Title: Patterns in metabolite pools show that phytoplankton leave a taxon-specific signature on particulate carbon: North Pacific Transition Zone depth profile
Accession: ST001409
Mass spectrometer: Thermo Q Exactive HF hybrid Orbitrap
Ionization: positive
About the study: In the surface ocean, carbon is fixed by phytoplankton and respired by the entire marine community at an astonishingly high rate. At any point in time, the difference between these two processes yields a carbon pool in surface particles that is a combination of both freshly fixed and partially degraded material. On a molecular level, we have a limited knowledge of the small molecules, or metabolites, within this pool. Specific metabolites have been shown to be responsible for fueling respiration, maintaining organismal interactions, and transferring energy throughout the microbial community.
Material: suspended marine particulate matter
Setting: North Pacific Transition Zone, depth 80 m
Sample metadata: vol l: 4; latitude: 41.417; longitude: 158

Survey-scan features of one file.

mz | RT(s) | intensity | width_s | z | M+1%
256.175 | 124 | 5.7e5 | 6 | 1 | 9
186.113 | 130 | 1.6e6 | 6 | 1 | 11
114.092 | 130 | 1.5e6 | 6 | 1 | 6
226.144 | 130 | 7.5e5 | 7 | 1 | 12
195.123 | 130 | 2.7e6 | 5 | 1 | 8
212.149 | 130 | 5.2e5 | 5 | - | -
322.847 | 130 | 2.6e5 | 117 | - | -
324.846 | 132 | 3.4e5 | 115 | - | -
83.061 | 133 | 9.7e6 | 642 | 1 | 5
183.102 | 134 | 1.3e6 | 13 | 1 | 10
218.139 | 134 | 5.8e5 | 13 | - | -
181.026 | 134 | 4.4e5 | 5 | - | -
202.180 | 135 | 8.4e5 | 7 | 1 | 11
165.091 | 136 | 9.2e5 | 15 | 1 | 8
119.086 | 136 | 6.2e5 | 15 | 1 | 10
91.055 | 136 | 5.0e5 | 15 | 1 | 7
147.080 | 136 | 3.9e5 | 15 | 1 | 8
227.175 | 137 | 4.2e5 | 5 | - | -
137.096 | 137 | 3.8e5 | 15 | 1 | 10
210.160 | 137 | 2.9e5 | 6 | - | -
239.175 | 138 | 2.9e5 | 5 | - | -
182.118 | 139 | 6.0e6 | 15 | 1 | 10
151.096 | 139 | 3.4e6 | 4 | 1 | 7
153.074 | 139 | 2.3e6 | 5 | 1 | 6
168.123 | 139 | 2.2e6 | 4 | - | -
125.082 | 139 | 1.8e6 | 4 | 1 | 6
132.102 | 139 | 1.8e6 | 5 | 1 | 8
239.139 | 139 | 1.0e6 | 5 | 1 | 14
185.100 | 139 | 9.7e5 | 5 | - | -
100.076 | 139 | 9.4e5 | 5 | - | -
165.113 | 139 | 7.9e5 | 5 | - | -
166.098 | 139 | 4.2e5 | 136 | - | -
282.170 | 139 | 3.9e5 | 7 | 1 | 16
130.086 | 139 | 3.2e5 | 5 | - | -
124.087 | 140 | 5.8e6 | 5 | 1 | 6
200.128 | 140 | 1.6e6 | 22 | 1 | 10
284.149 | 140 | 1.3e6 | 5 | 1 | 13
98.072 | 140 | 1.0e6 | 5 | - | -
97.076 | 140 | 7.2e5 | 24 | - | -
206.139 | 140 | 6.9e5 | 5 | - | -
247.167 | 140 | 5.4e5 | 5 | - | -
111.056 | 140 | 5.3e5 | 327 | - | -
228.123 | 140 | 3.0e5 | 5 | - | -
110.072 | 142 | 6.8e5 | 85 | - | -
125.071 | 143 | 1.4e6 | 19 | 1 | 7
119.086 | 149 | 2.8e5 | 6 | - | -
100.076 | 166 | 7.0e5 | 47 | - | -
88.076 | 170 | 4.4e5 | 21 | - | -
101.071 | 179 | 1.0e6 | 266 | 1 | 5
85.077 | 181 | 2.7e5 | 4 | - | -
130.159 | 186 | 3.5e5 | 233 | - | -
444.270 | 193 | 4.7e5 | 275 | - | -
98.072 | 194 | 6.5e5 | 253 | - | -
145.985 | 199 | 5.5e5 | 62 | - | -
150.112 | 199 | 3.5e5 | 15 | - | -
233.915 | 200 | 6.8e6 | 26 | - | -
235.913 | 200 | 6.1e6 | 26 | 1 | 5
324.846 | 200 | 1.2e6 | 14 | 1 | 5
322.847 | 201 | 9.1e5 | 13 | 1 | 8
355.934 | 201 | 1.4e6 | 67 | - | -
144.982 | 202 | 1.3e7 | 63 | - | -
146.980 | 202 | 5.6e6 | 64 | 1 | 5
92.037 | 202 | 4.0e5 | 599 | - | -
234.918 | 202 | 3.8e5 | 18 | - | -
442.869 | 202 | 3.8e5 | 24 | - | -
444.867 | 202 | 3.7e5 | 23 | - | -
353.936 | 203 | 3.1e6 | 67 | - | -
383.218 | 203 | 5.4e5 | 318 | - | -
400.244 | 204 | 6.6e5 | 353 | - | -
121.040 | 217 | 1.3e6 | 28 | 1 | 6
139.050 | 217 | 9.4e5 | 30 | 1 | 8
171.084 | 218 | 9.0e6 | 9 | 1 | 8
153.074 | 218 | 5.1e6 | 9 | 1 | 8
172.091 | 221 | 4.5e5 | 7 | - | -
154.080 | 221 | 3.1e5 | 7 | - | -
292.014 | 223 | 4.7e5 | 337 | - | -
150.112 | 224 | 2.2e6 | 5 | 1 | 6
111.092 | 225 | 8.8e5 | 6 | 1 | 6
315.301 | 226 | 3.6e5 | 7 | 1 | 16
282.279 | 227 | 3.4e5 | 401 | - | -
181.127 | 228 | 4.0e5 | 7 | - | -
338.342 | 234 | 4.3e5 | 463 | - | -
88.076 | 237 | 6.4e5 | 45 | 1 | 5
270.134 | 244 | 4.0e5 | 29 | 1 | 15
214.064 | 252 | 3.1e5 | 51 | - | -
265.003 | 258 | 7.3e5 | 469 | 1 | 3
383.153 | 259 | 2.6e5 | 23 | - | -
268.104 | 268 | 8.6e5 | 23 | 1 | 11
273.089 | 274 | 9.5e5 | 23 | 1 | 13
136.062 | 287 | 3.4e6 | 17 | 1 | 5
312.040 | 299 | 1.4e6 | 332 | - | -
268.014 | 299 | 7.1e5 | 468 | - | -
114.066 | 304 | 3.6e5 | 17 | - | -
181.102 | 319 | 6.1e5 | 25 | 1 | 8
88.076 | 320 | 4.4e5 | 104 | - | -
90.092 | 323 | 9.5e5 | 359 | 1 | 5
154.053 | 323 | 9.4e5 | 15 | 1 | 6
125.082 | 323 | 5.7e5 | 126 | - | -
215.106 | 323 | 2.7e5 | 14 | - | -
120.081 | 331 | 4.9e5 | 25 | - | -
